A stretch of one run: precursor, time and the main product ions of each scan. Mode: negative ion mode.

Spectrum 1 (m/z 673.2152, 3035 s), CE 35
top, > 60 %: [655.295]
high, 25–60 %: [311.184]
mid, 5–25 %: [334.374 / 497.437 / 509.768 / 532.672 / 565.364 / 611.445 / 627.163 / 628.279 / 629.375 / 642.410 / 643.289 / 654.210]

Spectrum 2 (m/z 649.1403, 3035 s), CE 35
top, > 60 %: [475.443 / 607.139]
high, 25–60 %: [333.020 / 445.227 / 474.460 / 506.528 / 560.356 / 632.685 / 633.397]
mid, 5–25 %: [269.046 / 271.137 / 399.037 / 519.142 / 618.917]

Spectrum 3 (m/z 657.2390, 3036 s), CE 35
top, > 60 %: [613.333]

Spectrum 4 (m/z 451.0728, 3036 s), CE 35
top, > 60 %: [240.938]
low, ≤ 5 %: [209.151]

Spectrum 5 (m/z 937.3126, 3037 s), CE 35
top, > 60 %: [561.334 / 849.347 / 893.295 / 919.348]
high, 25–60 %: [552.287 / 601.285 / 741.332 / 750.449 / 877.523 / 892.356 / 904.568]
mid, 5–25 %: [695.572 / 729.209 / 757.561]

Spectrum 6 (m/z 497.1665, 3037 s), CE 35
top, > 60 %: [203.048]
mid, 5–25 %: [160.016 / 245.006]

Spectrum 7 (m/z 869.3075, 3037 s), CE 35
top, > 60 %: [306.201 / 740.387 / 851.325]
high, 25–60 %: [311.143 / 562.293 / 825.360]
mid, 5–25 %: [288.055 / 312.167 / 433.346 / 508.391 / 544.075 / 555.179 / 556.363 / 850.675]

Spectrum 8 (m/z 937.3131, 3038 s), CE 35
top, > 60 %: [919.301]
high, 25–60 %: [907.530]
mid, 5–25 %: [561.590 / 727.418 / 740.140 / 795.329 / 844.764 / 849.595 / 874.401 / 877.213 / 889.533 / 891.411 / 892.944 / 893.752]

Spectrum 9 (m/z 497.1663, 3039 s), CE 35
top, > 60 %: [203.054]
mid, 5–25 %: [159.976 / 245.101]

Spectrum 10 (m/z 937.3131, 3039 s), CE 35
top, > 60 %: [920.209]
high, 25–60 %: [741.591 / 758.178 / 818.407 / 876.556 / 907.596 / 908.432]
mid, 5–25 %: [409.149 / 535.679 / 538.337 / 565.503 / 583.280 / 739.543 / 775.938]

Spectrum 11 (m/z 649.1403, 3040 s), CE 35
top, > 60 %: [473.454]
high, 25–60 %: [588.472 / 604.299 / 605.367 / 631.549]
mid, 5–25 %: [441.149 / 464.135 / 569.320 / 587.655 / 589.491 / 607.433 / 615.607 / 617.272 / 630.367]

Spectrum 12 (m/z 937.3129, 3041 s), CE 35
top, > 60 %: [908.295]
high, 25–60 %: [562.472 / 758.412 / 894.325 / 920.351]
mid, 5–25 %: [532.066 / 538.378 / 548.245 / 561.427 / 740.376 / 741.715 / 757.350 / 856.894 / 906.943]

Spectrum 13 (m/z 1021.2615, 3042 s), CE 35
top, > 60 %: [691.007 / 900.181]
high, 25–60 %: [571.554 / 648.613 / 663.098 / 813.704 / 844.393 / 891.384 / 941.375]
mid, 5–25 %: [566.944 / 569.470 / 823.572 / 949.397 / 1000.470]

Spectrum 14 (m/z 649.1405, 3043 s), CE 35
top, > 60 %: [473.510]
high, 25–60 %: [631.317]
mid, 5–25 %: [455.145 / 469.214 / 517.573 / 587.379 / 589.226 / 616.493 / 630.411]
low, ≤ 5 %: [542.848 / 561.195 / 577.316 / 604.543 / 607.229]

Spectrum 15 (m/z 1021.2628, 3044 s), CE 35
top, > 60 %: [420.491 / 817.303 / 935.378 / 977.330]
high, 25–60 %: [595.075 / 601.224 / 816.616 / 905.460]
mid, 5–25 %: [691.111 / 874.296 / 959.239 / 985.281 / 1003.382]

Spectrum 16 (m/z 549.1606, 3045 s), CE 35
top, > 60 %: [505.251]
high, 25–60 %: [359.124 / 534.228]
mid, 5–25 %: [283.094 / 315.157 / 327.145 / 490.291]
low, ≤ 5 %: [239.077]

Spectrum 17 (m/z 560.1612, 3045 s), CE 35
top, > 60 %: [541.614 / 542.499]
high, 25–60 %: [357.312 / 430.171 / 455.459 / 497.229 / 529.753]
mid, 5–25 %: [379.416 / 387.267 / 396.395 / 398.321 / 399.220 / 427.655 / 523.921]

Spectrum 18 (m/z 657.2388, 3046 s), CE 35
top, > 60 %: [614.442]
mid, 5–25 %: [613.321]
low, ≤ 5 %: [612.066]

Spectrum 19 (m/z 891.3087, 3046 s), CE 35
top, > 60 %: [695.275]
mid, 5–25 %: [533.187 / 843.146 / 873.164]
low, ≤ 5 %: [515.192]

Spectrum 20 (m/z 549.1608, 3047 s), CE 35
top, > 60 %: [505.287]
high, 25–60 %: [283.068 / 327.159 / 359.138 / 534.230]
mid, 5–25 %: [315.165 / 490.239]

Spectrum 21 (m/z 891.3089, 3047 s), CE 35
top, > 60 %: [695.281]
mid, 5–25 %: [515.239 / 533.248 / 843.153 / 873.141]
low, ≤ 5 %: [485.131]

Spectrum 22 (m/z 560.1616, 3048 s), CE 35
top, > 60 %: [541.567]
mid, 5–25 %: [364.254 / 385.393 / 440.517 / 458.134 / 478.361 / 482.131 / 497.789 / 514.225 / 516.315 / 543.486]

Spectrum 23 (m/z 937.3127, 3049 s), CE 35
top, > 60 %: [538.188 / 776.393 / 895.518 / 921.550]
high, 25–60 %: [539.314 / 562.307 / 563.107 / 755.313 / 759.322 / 878.487 / 894.636 / 908.269 / 919.345 / 920.572]

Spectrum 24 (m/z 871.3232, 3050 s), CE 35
top, > 60 %: [306.071 / 564.347 / 742.332]
high, 25–60 %: [272.195 / 598.179 / 853.420]
mid, 5–25 %: [254.079 / 288.047 / 291.260 / 435.230 / 546.271 / 563.552 / 741.500 / 852.591]

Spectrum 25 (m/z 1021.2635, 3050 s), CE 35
top, > 60 %: [818.474 / 1004.674]
high, 25–60 %: [514.069 / 647.497 / 728.359 / 748.869 / 836.359 / 859.405 / 985.733]
mid, 5–25 %: [653.323 / 665.356 / 783.307 / 901.323 / 978.281]

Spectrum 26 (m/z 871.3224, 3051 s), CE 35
top, > 60 %: [306.059 / 564.372 / 742.296]
high, 25–60 %: [272.202 / 853.265]
mid, 5–25 %: [254.123 / 288.181 / 291.237 / 563.730 / 598.273 / 741.160]
low, ≤ 5 %: [410.128 / 546.089 / 852.542]

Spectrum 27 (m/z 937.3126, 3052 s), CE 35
top, > 60 %: [895.365 / 909.470]
high, 25–60 %: [538.339 / 563.303 / 877.217 / 921.462 / 924.203]
mid, 5–25 %: [455.929 / 505.415 / 539.530 / 777.257 / 851.614 / 906.446 / 920.804]

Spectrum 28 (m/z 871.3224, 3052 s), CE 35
top, > 60 %: [306.112 / 564.263]
high, 25–60 %: [272.135 / 742.258 / 853.244]
mid, 5–25 %: [254.120 / 288.158 / 291.150 / 307.171 / 546.236 / 565.289 / 598.198 / 743.380 / 854.267]

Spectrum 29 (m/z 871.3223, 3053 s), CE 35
top, > 60 %: [306.094 / 564.258]
high, 25–60 %: [272.204 / 742.279 / 853.280]
mid, 5–25 %: [254.082 / 291.172 / 307.139 / 565.265 / 598.212 / 743.364 / 854.296]
low, ≤ 5 %: [546.317]

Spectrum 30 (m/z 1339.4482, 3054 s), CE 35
top, > 60 %: [757.274 / 1309.399]
high, 25–60 %: [1143.280]

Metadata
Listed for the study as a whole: Petroselinum crispum, blank sample
Mass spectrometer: LTQ-FT (Thermo Fisher Scientific)
Sample: organism: Petroselinum crispum; tissue: root; cultivar: Paramount
Title: LC-MS analysis of parsley
Repository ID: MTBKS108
